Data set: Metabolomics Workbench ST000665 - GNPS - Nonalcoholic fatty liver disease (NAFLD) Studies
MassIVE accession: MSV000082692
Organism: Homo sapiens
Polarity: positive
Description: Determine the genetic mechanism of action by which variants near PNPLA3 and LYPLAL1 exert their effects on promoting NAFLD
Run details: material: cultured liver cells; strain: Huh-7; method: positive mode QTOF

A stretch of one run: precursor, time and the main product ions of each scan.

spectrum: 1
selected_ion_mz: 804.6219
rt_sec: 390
masses: [184.0728,605.5481,619.5656,621.4839,649.5167,745.4796,746.5675]
heights: [19,3,4,3,2,3,100]

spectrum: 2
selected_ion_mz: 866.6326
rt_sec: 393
masses: [184.0732,626.5200,681.5812,767.5406,806.4879,808.5822,866.6298]
heights: [12,8,2,9,2,100,20]

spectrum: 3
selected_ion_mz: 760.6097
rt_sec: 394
masses: [124.9995,184.0732,185.0762,186.0772,758.1352]
heights: [3,100,38,15,7]

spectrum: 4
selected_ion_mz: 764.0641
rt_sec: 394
masses: [184.0736,185.0707,186.0764,339.2886,575.4982,577.5218,578.4914,579.5320,585.4924,597.4968,598.4797,601.5219,602.5042,602.5230,623.5013,706.5400,709.4699,710.4626,721.4658,721.4935,746.5620,746.6002,747.5729,758.5594,759.5269,759.5676,760.5608,764.0529]
heights: [34,4,6,4,7,4,4,100,5,6,6,8,5,5,56,4,13,10,9,8,17,5,18,17,3,19,14,18]

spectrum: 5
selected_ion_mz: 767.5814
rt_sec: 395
masses: [339.2888,340.2925,624.5134,625.5155,626.5165]
heights: [13,12,2,21,100]

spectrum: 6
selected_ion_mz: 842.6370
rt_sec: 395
masses: [184.0732,657.5796,784.5806,842.6334]
heights: [14,2,100,17]

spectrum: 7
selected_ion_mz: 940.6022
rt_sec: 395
masses: [184.0732,746.5665,940.5919]
heights: [10,100,27]

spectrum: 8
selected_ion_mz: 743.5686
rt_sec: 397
masses: [601.5181,602.5203]
heights: [11,100]

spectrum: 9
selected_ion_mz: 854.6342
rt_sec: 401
masses: [184.0726,626.5270,796.5822,854.6353]
heights: [13,2,100,26]

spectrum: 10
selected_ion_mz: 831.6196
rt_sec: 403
masses: [184.0729,648.5015,772.5782,773.5842]
heights: [14,2,7,100]

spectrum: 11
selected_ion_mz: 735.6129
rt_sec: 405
masses: [86.0982,125.0003,184.0732,184.8507,184.9636,185.0759,479.3310,496.3389,497.3427,552.5037,606.5506,733.2150]
heights: [4,10,100,3,7,39,2,3,4,2,4,13]

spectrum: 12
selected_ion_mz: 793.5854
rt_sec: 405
masses: [184.0733,365.3051,366.3077,651.5297,652.5357,734.5645,735.5707,784.5806,785.5847]
heights: [11,2,2,9,100,2,20,28,25]

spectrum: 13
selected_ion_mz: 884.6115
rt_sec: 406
masses: [184.0729,760.5829,784.5829,785.5850,824.5349,884.6098]
heights: [17,1,8,47,1,100]

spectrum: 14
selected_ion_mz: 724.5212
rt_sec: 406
masses: [203.1807,266.2836,269.2275,279.2668,330.2791,361.2716,363.2822,364.2587,420.2905,438.2941,484.2780,583.5081,706.5167,722.2383,724.5245]
heights: [2,2,2,2,1,45,1,24,1,1,4,15,2,1,100]

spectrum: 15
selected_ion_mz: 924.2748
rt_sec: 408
masses: [184.0756,184.1693,223.0646,266.9977,281.0479,297.0863,299.0623,341.0158,355.0704,359.0283,371.1013,429.0891,445.1010,445.1207,503.1022,519.1235,519.1498,577.1202,651.1411,730.5529,784.6003,834.5815,834.6083,889.2016,889.2365,889.2690,921.2733,924.2642]
heights: [3,2,1,4,6,2,1,10,29,1,34,26,2,10,3,1,2,1,3,5,2,2,2,4,6,3,2,100]

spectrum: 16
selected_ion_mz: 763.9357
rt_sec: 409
masses: [125.0003,184.0736,185.0764,186.0776,187.0800,761.1352]
heights: [3,100,45,34,4,6]

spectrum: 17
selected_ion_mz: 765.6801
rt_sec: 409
masses: [184.0734,185.0765,186.0792,187.0803,188.0813,580.5401,602.5223,624.5022,722.4536,722.4926,748.5903,760.5847,762.5893,763.5932]
heights: [100,47,60,23,6,50,6,30,8,14,9,10,7,10]

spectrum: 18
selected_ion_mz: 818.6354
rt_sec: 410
masses: [184.0733,677.5443,760.5819,818.6323]
heights: [15,6,100,14]

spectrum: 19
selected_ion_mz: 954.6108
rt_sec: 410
masses: [184.0732,760.5816,954.6099]
heights: [10,100,22]

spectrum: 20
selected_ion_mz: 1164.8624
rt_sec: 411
masses: [184.0725,723.4996,749.5887,756.5622,760.5833,761.5881,762.5645,762.5947,782.5617,783.5606,784.5772,785.5770,785.5994,786.5969,787.5998,806.5580,807.5443,808.5770,809.5950,810.6042]
heights: [13,4,3,2,100,27,2,6,31,18,22,6,2,20,7,2,3,18,10,35]

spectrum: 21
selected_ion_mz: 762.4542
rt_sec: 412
masses: [86.0977,125.0004,184.0737,185.0764,186.0780,760.1434]
heights: [3,6,100,51,25,10]

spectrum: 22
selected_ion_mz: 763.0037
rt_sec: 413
masses: [86.0976,124.9998,184.0733,185.0763,186.0777,748.5817,760.1459,760.5818]
heights: [2,5,100,33,14,3,3,3]

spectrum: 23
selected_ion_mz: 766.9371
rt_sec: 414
masses: [184.0727,185.0742,186.0795,339.2850,577.5095,581.5411,625.5145,626.5186,748.5984,749.5738,760.5795,761.5870,762.6017]
heights: [7,2,4,8,3,4,100,22,2,2,3,2,2]

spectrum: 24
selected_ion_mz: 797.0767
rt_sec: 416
masses: [184.0733,185.0760,186.0780,457.1975,504.3418,505.3461,603.5270,607.5712,625.5076,627.5330,628.5337,653.5317,654.5402,655.5546,656.5632,749.5083,760.5822,761.5858,775.5334,782.5573,783.5660,784.5907,786.5952,787.5991,788.6030,789.6078,790.6038,790.6312]
heights: [83,12,3,7,9,4,5,5,9,12,9,4,4,39,5,9,19,17,5,26,20,9,94,80,100,57,9,8]

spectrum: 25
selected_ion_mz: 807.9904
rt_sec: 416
masses: [146.9827,184.0728,185.0765,603.5327,625.5145,666.5467,749.5115,749.5848,761.5822,786.5931,787.6018,788.6050]
heights: [3,71,7,6,22,2,25,18,3,85,100,30]

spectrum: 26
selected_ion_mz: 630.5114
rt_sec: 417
masses: [95.0843,131.0873,157.1018,173.1302,201.1622,203.1809,211.1456,211.2113,227.1810,229.2145,251.1766,269.2256,283.2151,283.2345,285.2406,287.2426,293.2326,309.2423,311.2366,311.2644,361.2703,385.2697,385.2874,595.4686,613.4813,630.5096]
heights: [2,2,3,4,2,3,4,2,4,3,3,3,2,3,98,4,6,19,9,2,18,11,5,30,28,100]

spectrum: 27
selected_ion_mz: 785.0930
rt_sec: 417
masses: [124.9997,184.0730,185.0752,760.5834,761.5858,782.5645,783.5666]
heights: [3,100,6,8,6,9,8]

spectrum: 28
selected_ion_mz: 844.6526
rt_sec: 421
masses: [184.0741,786.5974,844.6502]
heights: [13,100,15]

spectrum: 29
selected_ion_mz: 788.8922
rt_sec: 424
masses: [86.0983,125.0003,184.0739,185.0768,186.0781,786.0784,786.5997]
heights: [2,5,100,45,19,9,3]

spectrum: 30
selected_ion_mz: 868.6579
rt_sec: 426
masses: [184.0738,628.5364,769.5550,808.5061,810.5976,868.6492]
heights: [11,8,10,4,100,23]

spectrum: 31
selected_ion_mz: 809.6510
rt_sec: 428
masses: [146.9817,184.0732,604.5384,625.5107,626.5181,668.5629,749.5119,750.5086,788.6088]
heights: [7,100,13,8,53,5,8,82,4]

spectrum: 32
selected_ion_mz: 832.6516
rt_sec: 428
masses: [184.0739,649.5148,773.5065,774.5975]
heights: [15,4,4,100]

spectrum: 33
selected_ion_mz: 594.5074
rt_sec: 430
masses: [217.1931,257.2273,265.2538,271.2220,283.2657,285.2406,295.2252,297.2416,299.2558,309.2442,311.2594,323.2571,325.2727,327.2899,337.2751,339.2877,559.4670,577.4831,594.5038]
heights: [2,2,2,3,5,13,14,7,8,15,4,3,78,3,9,100,84,14,84]

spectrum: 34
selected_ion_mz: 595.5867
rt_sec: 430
masses: [59.0629,281.2964,282.2791,299.3052,325.2741,326.2766,339.2895,340.2910,537.5333,560.4742,593.6860,595.5857]
heights: [49,2,5,3,2,2,2,3,18,4,3,100]

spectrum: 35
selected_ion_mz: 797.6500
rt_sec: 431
masses: [124.9997,146.9804,184.0724,341.2981,592.5353,614.5163,615.5349,654.5554,655.5632,656.5570,738.5156,760.5945,779.6499,786.5961,795.0551,797.6464]
heights: [1,2,43,1,3,11,3,3,4,18,15,1,1,3,1,100]

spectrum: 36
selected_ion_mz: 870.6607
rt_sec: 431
masses: [184.0729,812.6144,870.6616]
heights: [13,100,23]

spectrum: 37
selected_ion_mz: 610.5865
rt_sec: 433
masses: [59.0631,264.2662,281.2968,282.2778,299.3036,309.2424,310.2444,311.2570,312.2614,313.2639,337.2746,338.2758,339.2802,340.2917,341.2941,516.5222,534.5233,537.5366,552.5419,573.4830,574.4950,575.4912,593.5021,610.5842]
heights: [35,3,1,3,2,1,2,10,16,9,6,11,10,4,2,1,6,14,2,1,1,40,8,100]

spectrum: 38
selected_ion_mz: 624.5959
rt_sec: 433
masses: [281.2941,282.2776,299.3050,537.5323,624.6030]
heights: [13,27,15,100,30]

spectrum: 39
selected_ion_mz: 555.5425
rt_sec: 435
masses: [265.2710,266.2746,281.2953,282.2817,283.2820,299.3059,300.3087,537.5334,538.5378,555.5458]
heights: [3,3,8,30,26,8,10,14,100,2]

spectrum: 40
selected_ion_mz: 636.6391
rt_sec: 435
masses: [100.1127,281.2943,282.2786,299.3059,537.5337,636.6379]
heights: [2,14,23,17,100,40]

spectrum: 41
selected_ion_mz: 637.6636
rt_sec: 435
masses: [281.2950,282.2796,283.2815,299.3051,300.3097,537.5339,538.5369]
heights: [8,19,13,9,8,19,100]

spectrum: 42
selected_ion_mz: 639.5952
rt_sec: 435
masses: [252.2658,264.2671,282.2810,283.2821,284.2891,299.3064,302.3072,504.5109,516.5120,522.5282,534.5220,537.5338,538.5375,539.5402,540.5413,552.5344]
heights: [3,38,12,7,6,4,3,3,6,5,100,12,8,10,49,28]

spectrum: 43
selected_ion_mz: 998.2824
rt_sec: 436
masses: [221.0841,223.0638,266.9984,281.0508,297.0822,299.0649,341.0170,355.0698,359.0370,371.0983,415.0356,429.0869,445.1187,503.1057,519.1412,574.5143,593.1476,651.1387,725.1666,947.2234,963.2504,995.0575,998.2864]
heights: [1,1,2,6,1,1,7,20,1,23,1,15,13,7,2,5,1,1,1,1,11,1,100]

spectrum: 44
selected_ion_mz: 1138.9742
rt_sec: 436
masses: [559.5162,560.5186,574.5151,587.4632]
heights: [10,10,100,30]

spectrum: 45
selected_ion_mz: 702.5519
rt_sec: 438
masses: [100.1134,121.1009,184.0733,265.2555,266.2835,279.2688,294.3239,311.2546,312.3248,313.2733,339.2881,355.0779,355.3059,363.2931,364.2626,371.1033,379.2846,390.2797,392.2958,462.3005,504.3588,556.3768,561.5167,561.5471,667.5232,684.5136,684.5590,702.5461]
heights: [2,1,1,2,1,2,2,11,1,5,24,1,1,2,14,1,1,1,10,3,1,1,9,1,2,4,1,100]

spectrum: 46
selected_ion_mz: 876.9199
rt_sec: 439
masses: [340.3937,537.5325,577.5182,876.9173]
heights: [87,10,4,100]

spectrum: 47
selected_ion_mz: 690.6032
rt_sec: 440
masses: [55.0577,83.0894,100.1126,184.0731,280.2665,313.2712,313.2906,319.1905,320.2008,327.2965,339.2836,339.3004,364.2571,378.2762,412.4510,549.4894,575.5056,630.4547,690.6025]
heights: [1,1,32,2,1,5,1,5,2,2,1,2,2,4,1,11,9,1,100]

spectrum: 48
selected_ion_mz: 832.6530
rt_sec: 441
masses: [184.0738,647.6036,773.5029,774.5995,832.6503]
heights: [15,2,2,100,17]

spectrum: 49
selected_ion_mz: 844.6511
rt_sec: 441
masses: [184.0731,659.5894,784.5781,786.5989,844.6484]
heights: [15,2,6,100,24]

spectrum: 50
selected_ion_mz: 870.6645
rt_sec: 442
masses: [184.0734,812.6135,870.6661]
heights: [11,100,15]

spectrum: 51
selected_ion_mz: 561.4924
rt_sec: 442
masses: [67.0557,81.0747,83.0856,95.0899,123.1167,135.1188,135.1306,240.2441,285.2402,286.2451,287.2472,288.2527,313.2758,314.2755,314.2997,315.2805,316.2847,339.2930,523.4713,524.4576,524.4785,525.4639,525.4784,525.4913,526.4801,544.4934,559.6787,559.7111]
heights: [3,2,2,4,3,3,3,5,19,22,33,13,25,23,3,42,22,5,3,11,9,2,2,4,100,12,2,7]
